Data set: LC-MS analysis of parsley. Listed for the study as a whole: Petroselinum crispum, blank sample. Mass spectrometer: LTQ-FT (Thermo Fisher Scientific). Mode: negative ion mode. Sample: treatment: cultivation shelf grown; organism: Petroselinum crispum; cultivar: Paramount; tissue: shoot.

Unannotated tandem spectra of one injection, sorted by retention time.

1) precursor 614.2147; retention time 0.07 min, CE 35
519.216:100 562.956:96 517.723:87 610.574:36 559.454:24 516.902:23 163.847:21 327.711:20 476.829:20 562.515:20

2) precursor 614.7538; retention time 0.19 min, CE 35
519.216:100 614.745:72 562.077:70 516.979:67 517.724:66 563.840:58 483.724:44 520.722:38 561.201:37 221.964:25

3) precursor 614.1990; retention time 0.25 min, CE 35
562.958:100 614.203:98 516.979:84 560.332:74 610.572:57 562.078:51 561.204:49 519.218:41 519.591:40 483.725:34

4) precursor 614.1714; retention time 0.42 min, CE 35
562.077:100 516.974:61 481.139:55 518.842:51 560.331:48 563.838:41 482.431:37 520.341:34 560.754:28 520.585:24

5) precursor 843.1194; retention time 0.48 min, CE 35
614.746:100 562.958:81 517.723:77 747.102:58 561.207:57 673.237:50 677.025:48 614.195:41 560.765:37 634.080:25

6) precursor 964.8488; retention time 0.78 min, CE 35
843.109:100 964.854:76 562.958:73 614.749:72 519.216:70 747.097:54 563.840:51 516.975:48 614.155:43 671.968:34

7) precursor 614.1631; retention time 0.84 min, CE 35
562.957:100 519.218:85 516.979:74 610.573:42 560.182:39 560.326:39 481.140:35 518.839:34 562.525:29 545.521:27

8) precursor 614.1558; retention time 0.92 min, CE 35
519.217:100 562.958:87 516.981:65 614.159:65 560.332:57 563.843:40 482.428:28 482.107:28 274.015:22 481.778:19

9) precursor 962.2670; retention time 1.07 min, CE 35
519.217:100 614.747:97 843.109:91 560.328:68 612.655:63 481.141:54 671.973:45 479.853:44 483.722:43 517.722:38

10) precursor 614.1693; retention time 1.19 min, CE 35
519.214:100 561.204:70 516.978:57 610.572:51 483.077:37 479.852:36 519.586:33 207.915:32 482.101:31 510.388:28

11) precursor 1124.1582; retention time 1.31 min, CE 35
614.747:100 964.847:97 560.325:95 1120.637:86 562.957:84 563.844:78 614.183:71 1124.156:70 612.651:67 677.031:63

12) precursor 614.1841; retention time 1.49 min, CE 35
519.217:100 614.179:73 516.981:71 563.840:54 610.576:50 561.206:47 483.725:37 450.507:34 560.333:34 559.604:28

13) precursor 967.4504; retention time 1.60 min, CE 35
612.650:100 516.978:82 959.706:72 561.202:66 789.683:58 560.332:51 519.215:48 479.853:45 482.427:44 563.838:42

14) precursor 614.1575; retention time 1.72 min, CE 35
519.217:100 516.983:93 612.651:93 562.955:92 561.204:66 518.850:49 610.575:47 479.854:44 518.465:39 579.368:36

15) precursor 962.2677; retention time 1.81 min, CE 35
519.218:100 614.747:94 612.655:92 562.958:79 481.140:62 747.104:58 479.855:50 560.330:49 518.467:36 615.800:36

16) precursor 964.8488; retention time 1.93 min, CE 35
964.841:100 561.200:81 481.141:64 518.845:56 615.811:56 563.842:56 480.177:55 846.076:49 518.468:49 520.974:43

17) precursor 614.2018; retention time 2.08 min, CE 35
612.651:100 519.217:84 562.962:79 561.198:48 516.981:46 610.577:41 518.468:36 276.181:32 488.936:24 518.844:22

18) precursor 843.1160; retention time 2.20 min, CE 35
562.079:100 612.653:94 748.652:85 562.956:85 483.725:65 560.334:54 615.808:47 480.490:46 518.470:43 671.970:40

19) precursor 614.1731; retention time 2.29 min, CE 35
517.722:100 562.959:96 612.655:87 563.846:72 560.327:67 481.137:66 483.726:54 502.515:47 517.357:41 518.090:40

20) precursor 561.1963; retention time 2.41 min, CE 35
561.199:100 518.837:84 519.221:84 483.727:81 482.104:80 482.431:80 518.464:77 520.343:75 290.156:68 556.425:51

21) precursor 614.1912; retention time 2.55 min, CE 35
612.652:100 481.140:70 610.573:54 482.107:46 483.074:42 263.222:42 516.722:39 425.194:35 518.837:34 521.471:30

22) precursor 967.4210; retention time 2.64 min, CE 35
843.110:100 612.655:86 519.214:77 610.575:66 516.980:55 614.186:45 481.135:41 483.726:38 839.164:27 613.702:24

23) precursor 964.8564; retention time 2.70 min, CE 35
964.847:100 612.654:96 562.079:86 562.957:72 563.836:61 482.110:50 614.207:48 560.328:47 610.572:47 747.104:45

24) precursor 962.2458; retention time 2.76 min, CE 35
614.746:100 561.202:67 560.325:61 562.960:61 612.655:57 747.100:52 481.139:51 519.221:51 483.730:45 959.702:44

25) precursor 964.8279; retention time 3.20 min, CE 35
614.747:100 748.652:77 563.844:65 959.695:64 560.323:59 747.100:46 610.577:44 519.218:43 483.729:36 518.832:32

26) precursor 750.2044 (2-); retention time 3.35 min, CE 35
517.720:100 614.746:97 959.703:87 962.268:81 614.169:71 561.201:66 1127.677:65 562.961:64 562.080:48 483.077:45

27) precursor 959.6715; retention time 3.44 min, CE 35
517.722:100 614.187:78 612.650:72 516.979:66 562.960:64 614.743:58 563.841:49 841.140:39 483.079:33 875.415:27

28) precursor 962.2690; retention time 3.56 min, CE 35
517.720:100 516.979:90 562.961:83 677.033:57 747.097:57 612.661:53 563.842:52 610.567:49 483.079:42 520.216:31

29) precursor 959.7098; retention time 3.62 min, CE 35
750.219:100 614.750:99 562.080:80 561.203:64 516.979:62 517.720:57 518.846:50 846.081:48 562.960:47 839.174:40

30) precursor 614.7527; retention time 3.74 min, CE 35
614.752:100 562.961:96 519.218:91 562.077:67 516.975:55 610.574:50 563.842:38 483.726:34 479.852:31 163.869:28
